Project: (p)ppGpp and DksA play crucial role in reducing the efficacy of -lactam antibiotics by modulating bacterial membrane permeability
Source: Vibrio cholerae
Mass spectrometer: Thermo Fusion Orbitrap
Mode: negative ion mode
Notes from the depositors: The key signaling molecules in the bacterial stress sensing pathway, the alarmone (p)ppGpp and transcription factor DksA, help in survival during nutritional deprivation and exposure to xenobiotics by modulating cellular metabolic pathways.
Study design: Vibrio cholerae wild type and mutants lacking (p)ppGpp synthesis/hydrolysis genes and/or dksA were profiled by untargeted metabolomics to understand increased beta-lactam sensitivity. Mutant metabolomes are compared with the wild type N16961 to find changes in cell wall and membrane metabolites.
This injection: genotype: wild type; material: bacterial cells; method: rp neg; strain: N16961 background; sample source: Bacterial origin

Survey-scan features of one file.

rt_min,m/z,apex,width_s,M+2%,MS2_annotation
0.05,190.9284,3.4e6,10,1,
0.05,146.9385,2.4e6,8,-,
0.05,336.8589,1.6e6,6,-,
0.05,308.8639,4.5e5,6,-,
0.05,224.9088,4.0e5,8,-,
0.05,207.9186,4.0e5,10,-,
0.05,102.9486,3.4e5,8,-,
0.05,188.9331,2.2e5,10,-,
0.05,353.8490,2.0e5,6,-,
0.05,326.8300,1.9e5,6,-,
0.05,386.8412,1.9e5,8,-,
0.05,352.8536,1.9e5,6,-,
0.05,335.8620,1.5e5,6,-,
0.05,163.9287,1.5e5,8,-,
0.05,338.8588,1.2e5,6,-,
0.05,340.8357,1.1e5,8,-,
0.05,123.9463,1.1e5,10,-,
0.05,420.8412,8.3e4,10,-,
0.05,349.8671,8.1e4,8,-,
0.05,191.9289,8.0e4,10,-,
0.05,321.8722,7.4e4,10,-,
0.05,147.9390,5.7e4,8,-,
0.05,404.8463,5.7e4,10,-,
0.05,324.8463,5.4e4,6,-,
0.05,340.8546,5.4e4,6,-,
0.08,241.8990,1.9e5,17,-,
0.11,472.8337,5.2e4,20,-,
0.20,189.8580,1.4e5,28,-,
0.26,146.9658,5.2e5,32,-,
0.29,187.8610,2.1e5,28,-,
0.29,162.8390,5.1e4,16,-,
0.38,256.9553,5.1e4,28,-,
0.41,134.8647,7.2e4,21,-,
0.41,194.9243,4.2e4,25,-,
0.44,132.8677,1.4e5,27,-,
0.44,134.8659,4.9e4,21,-,
0.44,136.8630,4.1e4,19,-,
0.44,243.8995,3.9e4,16,-,
0.46,192.9288,1.0e5,34,-,
0.46,146.9233,9.0e4,19,-,
0.49,116.9284,5.3e5,14,-,
0.49,235.9262,4.5e5,14,2,
0.49,207.9312,2.1e5,14,-,
0.49,285.9087,4.9e4,12,-,
0.52,158.9784,1.1e6,7,14,
0.52,174.9560,5.7e5,7,-,
0.52,130.9835,1.7e5,7,-,
0.52,145.9307,1.3e5,16,-,
0.52,275.9062,8.0e4,5,-,
0.52,215.8685,6.6e4,11,-,
0.52,225.8973,6.4e4,11,-,
0.52,117.9285,6.1e4,14,-,
0.52,303.9137,3.7e4,14,-,
0.55,226.9660,3.7e5,7,-,
0.55,242.9437,1.2e5,11,-,
0.58,112.9854,7.5e6,5,-,C2F3O2-
0.58,248.9606,4.2e6,5,-,
0.58,316.9480,3.5e6,5,-,
0.58,180.9730,1.4e6,5,-,C3HF3NaO4-
0.58,129.9756,1.6e5,18,-,
0.61,102.9566,2.8e6,5,-,
0.61,104.9537,9.7e5,5,-,
0.61,164.9569,4.1e5,5,-,
0.61,128.9594,1.7e5,5,-,
0.64,118.9306,1.2e5,9,-,
0.67,92.9279,7.0e6,5,-,
0.67,94.9249,4.6e6,5,-,
0.67,152.8836,1.2e6,5,-,
0.67,150.8866,1.2e6,5,-,
0.67,154.9281,7.6e5,7,-,
0.67,154.8807,4.2e5,5,-,
0.67,110.8989,3.9e5,5,-,
0.67,212.8869,3.6e5,7,-,
0.67,156.9252,2.6e5,7,-,
0.67,214.8840,2.3e5,7,-,
0.67,228.9651,1.1e5,7,-,
0.67,136.9175,5.4e4,7,-,
0.67,170.9021,5.3e4,7,-,
0.70,80.9747,3.1e6,7,45,
0.70,204.0045,2.9e6,5,34,
0.70,96.9695,1.5e6,12,-,H2O4P-
0.70,266.0049,1.3e6,5,-,
0.70,132.9462,6.0e5,9,-,
0.70,225.9865,5.9e5,5,-,
0.70,160.8420,3.5e5,19,-,
0.70,162.8390,3.3e5,19,-,
0.70,134.9433,2.1e5,7,-,
0.70,168.0278,2.0e5,5,-,
0.70,78.9589,1.7e5,12,-,
0.70,219.9785,1.6e5,7,-,
0.70,172.8425,1.3e5,7,-,
0.70,174.8395,1.2e5,7,-,
0.70,155.8655,1.2e5,5,-,
0.70,164.8361,1.1e5,18,-,
0.70,216.9286,9.6e4,9,-,
0.70,316.9812,9.2e4,7,-,
0.70,263.9604,8.6e4,5,-,
0.70,203.0822,7.4e4,9,-,
0.70,132.0301,4.5e4,5,-,
0.70,145.0619,4.1e4,5,-,
0.70,176.8365,3.6e4,7,-,
0.73,146.0458,3.0e7,7,-,C5H8NO4-
0.73,197.8081,5.6e6,11,-,
0.73,195.8112,4.4e6,9,-,
0.73,199.8050,2.9e6,9,21,
0.73,128.0352,2.0e6,7,-,
0.73,171.0064,1.2e6,9,-,C3H8O6P-
0.73,102.0559,9.8e5,7,-,
0.73,259.0226,8.9e5,7,-,
0.73,184.9857,5.3e5,18,1,C3H6O7P-
0.73,245.0433,4.7e5,7,-,C6H14O8P-
0.73,215.0329,4.5e5,7,-,
0.73,237.0617,4.1e5,5,-,C8H13O8-
0.73,168.9907,3.4e5,7,-,C3H6O6P-
0.73,194.9466,3.0e5,7,-,
0.73,318.0597,2.8e5,5,-,C8H17NO10P-
0.73,193.8157,2.5e5,11,-,
0.73,229.0120,2.5e5,7,-,
0.73,300.0492,1.5e5,7,-,
0.73,176.9359,1.4e5,7,-,
0.73,217.0299,1.4e5,7,-,
0.73,198.8084,1.2e5,9,-,
0.73,174.0884,1.1e5,5,-,
0.73,196.8114,9.2e4,9,-,
0.73,268.9835,9.1e4,7,-,
0.73,126.9049,6.1e4,7,-,
0.73,214.0334,5.9e4,7,-,
0.73,203.7991,4.8e4,9,-,
0.76,565.0480,2.3e5,14,-,Uridine diphosphate glucose; C15H24N2O17P2 [M-H]-
0.76,213.0171,1.9e5,7,-,C5H10O7P-
0.76,402.0111,7.7e4,7,-,
0.76,179.0561,4.3e4,7,-,
0.79,606.0746,8.8e5,11,5,
0.79,256.0596,4.4e5,7,31,
0.79,177.0405,2.5e5,7,-,2-keto-3-deoxy-d-gluconic acid; C6H10O6 [M-H]-
0.79,173.0568,2.5e5,5,-,
0.79,233.0780,2.5e5,7,-,
0.79,439.0860,8.6e4,7,-,
0.79,142.9750,5.2e4,27,-,
0.79,628.0567,4.6e4,11,-,
0.82,558.0646,2.1e6,9,4,C15H22N5O14P2-
0.82,322.0448,1.1e6,7,1,
0.82,377.0859,8.4e5,9,31,
0.82,387.1146,7.6e5,7,-,
0.82,160.0615,6.1e5,5,-,
0.82,426.0224,4.1e5,11,-,
0.82,341.1091,1.7e5,7,-,
0.82,618.0859,1.7e5,7,-,C17H26N5O16P2-
0.82,187.1088,1.4e5,5,-,
0.82,701.1917,1.4e5,5,30,
0.82,549.1676,1.3e5,5,-,
0.82,687.1074,1.2e5,7,-,
0.82,711.2205,1.2e5,7,-,
0.82,425.0809,1.1e5,5,-,
0.82,105.0192,9.8e4,9,-,
0.82,266.0884,9.0e4,7,-,
0.82,231.0988,8.6e4,5,-,
0.82,201.0881,6.3e4,7,-,
0.82,166.9750,5.3e4,14,-,
0.82,220.0828,4.7e4,7,-,
0.82,380.0034,4.0e4,7,-,
0.82,420.0218,4.0e4,5,-,
0.85,323.0288,2.1e6,7,-,
0.85,116.9284,4.5e5,188,-,
0.85,205.8397,2.6e5,19,104,
0.85,245.1144,2.2e5,5,-,
0.85,225.8973,9.1e4,23,-,
0.85,209.8338,8.9e4,19,-,
0.85,580.0467,7.1e4,11,-,
0.85,215.8685,7.1e4,16,-,
0.85,588.0754,5.8e4,9,37,
0.85,199.0013,5.4e4,7,-,
0.85,117.9285,4.8e4,60,-,
0.85,217.8656,4.6e4,16,-,
0.85,217.0831,4.1e4,7,-,
0.85,227.1038,3.7e4,5,-,
0.88,155.0097,7.7e5,7,-,C5H3N2O4-
0.88,111.0198,4.2e5,7,-,
0.88,87.0086,3.9e5,11,-,
0.88,102.9567,7.2e4,16,-,
0.88,191.0197,6.5e4,14,-,
0.91,133.0141,3.5e6,12,1,C4H5O5-
0.91,115.0035,2.9e5,12,-,
0.91,257.8792,1.5e5,11,70,
0.91,338.9889,1.0e5,57,-,C6H13O12P2-
0.91,190.9728,1.0e5,9,-,
0.91,221.9025,9.5e4,11,-,
0.91,289.0179,8.9e4,9,-,
0.91,293.8559,5.2e4,11,-,
0.91,295.8529,4.4e4,11,-,
0.91,217.9919,4.2e4,11,-,
0.94,255.8222,2.7e5,16,-,
0.94,257.8193,2.6e5,18,-,
0.94,259.8163,9.3e4,18,-,
0.97,174.9560,6.2e4,11,-,
0.97,201.0017,5.1e4,12,-,
0.97,232.9394,4.0e4,12,-,
1.00,231.9317,1.3e5,80,-,
1.00,301.0179,8.1e4,7,-,
1.00,457.0503,4.5e4,12,-,
